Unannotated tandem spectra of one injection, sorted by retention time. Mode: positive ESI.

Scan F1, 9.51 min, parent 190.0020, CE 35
115.1008   15; 129.0302   13; 129.9783   100; 130.8691   4; 131.8690   11; 132.9952   89; 134.0955   6; 139.0224   40; 142.9993   75; 144.0345   25; 144.9548   25; 149.0348   52; 156.8991   55; 158.0729   14; 160.1475   7; 161.0649   18; 162.0851   46; 164.8607   4; 169.0019   73; 171.1682   48; 172.1043   47; 177.9848   9

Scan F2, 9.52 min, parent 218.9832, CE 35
129.0303   3; 135.0721   2; 144.9561   7; 162.9924   5; 172.9138   100; 174.1490   4; 174.8498   62; 189.1716   2; 191.0066   39; 196.9382   3; 197.8519   4; 201.0700   32; 203.2096   6; 206.8636   2

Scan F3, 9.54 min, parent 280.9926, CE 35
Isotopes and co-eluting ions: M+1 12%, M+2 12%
94.9612   2; 133.0576   3; 176.9365   3; 180.0422   6; 199.0064   3; 223.0851   2; 236.0013   4; 236.9744   13; 238.9531   5; 241.2825   8; 241.9748   100; 247.2667   4; 253.0582   2; 254.7357   3; 259.7474   10; 265.1436   12; 273.0075   3

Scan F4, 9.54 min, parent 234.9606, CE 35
122.0421   14; 147.1047   4; 149.1074   8; 161.1936   2; 170.1528   2; 176.8221   5; 177.9515   5; 178.9699   59; 188.9240   100; 191.0569   20; 192.0005   3; 193.0740   14; 196.9795   4; 198.1264   2; 206.1361   6; 206.9147   11; 216.1037   7; 217.0775   42; 224.9597   5; 226.8282   4

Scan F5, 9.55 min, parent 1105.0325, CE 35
640.7193   37; 903.4011   100; 990.7319   48

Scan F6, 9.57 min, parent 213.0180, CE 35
69.0175   5; 85.0211   3; 87.9817   3; 98.9790   7; 111.0373   9; 112.8976   5; 114.9872   5; 123.0959   3; 125.0779   5; 127.0155   12; 129.0868   6; 131.1395   2; 138.9475   5; 140.0264   3; 141.0174   7; 143.0573   2; 149.0088   20; 154.1181   2; 154.9445   24; 164.9915   2; 166.9682   78; 168.1127   3; 169.0596   33; 169.9704   8; 171.0864   10; 172.0685   8; 182.9551   73; 183.8746   7; 185.0760   23; 190.0563   7; 192.1278   18; 194.9713   100; 201.0629   18; 203.9781   13

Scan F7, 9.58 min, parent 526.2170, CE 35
410.8999   35; 411.9371   100; 413.0843   66; 452.9554   3

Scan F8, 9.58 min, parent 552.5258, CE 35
270.0571   2; 328.8932   3; 423.0242   2; 430.0876   2; 437.9137   8; 439.0040   24; 458.9582   3; 478.8410   8; 497.0170   4; 506.0226   18; 506.9821   100; 508.7364   2; 523.3535   2; 524.8303   22; 528.9294   8; 530.7604   5; 533.8557   3; 535.1724   8; 537.8055   4

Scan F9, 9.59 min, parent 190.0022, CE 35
58.0040   5; 72.9889   5; 87.9628   7; 89.0390   3; 97.8792   8; 118.9733   19; 129.8664   100; 130.9169   31; 133.1504   57; 138.9506   8; 143.0486   9; 148.9210   15; 156.0572   4; 157.1110   9; 157.9214   4; 159.1033   5; 160.9134   31; 162.0689   33; 166.8354   4; 168.0847   49; 171.0780   21; 172.2219   29; 174.0738   7; 178.1038   5

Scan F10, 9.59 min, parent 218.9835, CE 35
88.9946   3; 130.9518   2; 144.1613   2; 158.9148   4; 172.9998   100; 174.8558   61; 178.1248   4; 189.1409   4; 190.8710   41; 197.0226   4; 200.9898   18

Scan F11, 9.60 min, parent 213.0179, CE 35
84.9480   3; 88.0389   4; 98.8562   4; 102.9570   2; 113.1381   4; 124.9652   2; 126.9477   13; 135.1472   6; 142.9794   3; 146.0543   7; 148.9486   23; 152.9282   12; 154.1977   9; 155.0858   34; 157.0142   3; 159.1914   4; 165.0978   4; 166.9982   100; 168.9635   54; 169.9721   23; 171.1326   19; 172.0284   10; 182.9039   91; 185.1238   43; 185.8763   5; 186.9333   4; 192.1280   36; 194.9032   80; 199.0493   5; 200.8312   41

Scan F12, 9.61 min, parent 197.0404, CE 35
84.9028   17; 95.0406   4; 104.9251   32; 124.9892   2; 128.0802   4; 128.9868   2; 136.9109   3; 138.8407   7; 140.0764   7; 149.1657   6; 151.0882   29; 153.0926   100; 154.0424   15; 154.9729   11; 155.9597   32; 167.1748   13; 168.9874   55; 169.9945   15; 174.1016   14; 174.9255   19; 176.1877   50; 177.0869   9; 179.0258   23; 185.0126   3; 186.9141   4; 188.0754   10

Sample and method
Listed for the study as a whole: Petroselinum crispum, blank sample
MS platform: LTQ-FT (Thermo Fisher Scientific)
Run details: cultivar: Paramount; treatment: greenhouse grown, 15N labeled; tissue: shoot; organism: Petroselinum crispum
Dataset: LC-MS analysis of parsley
Repository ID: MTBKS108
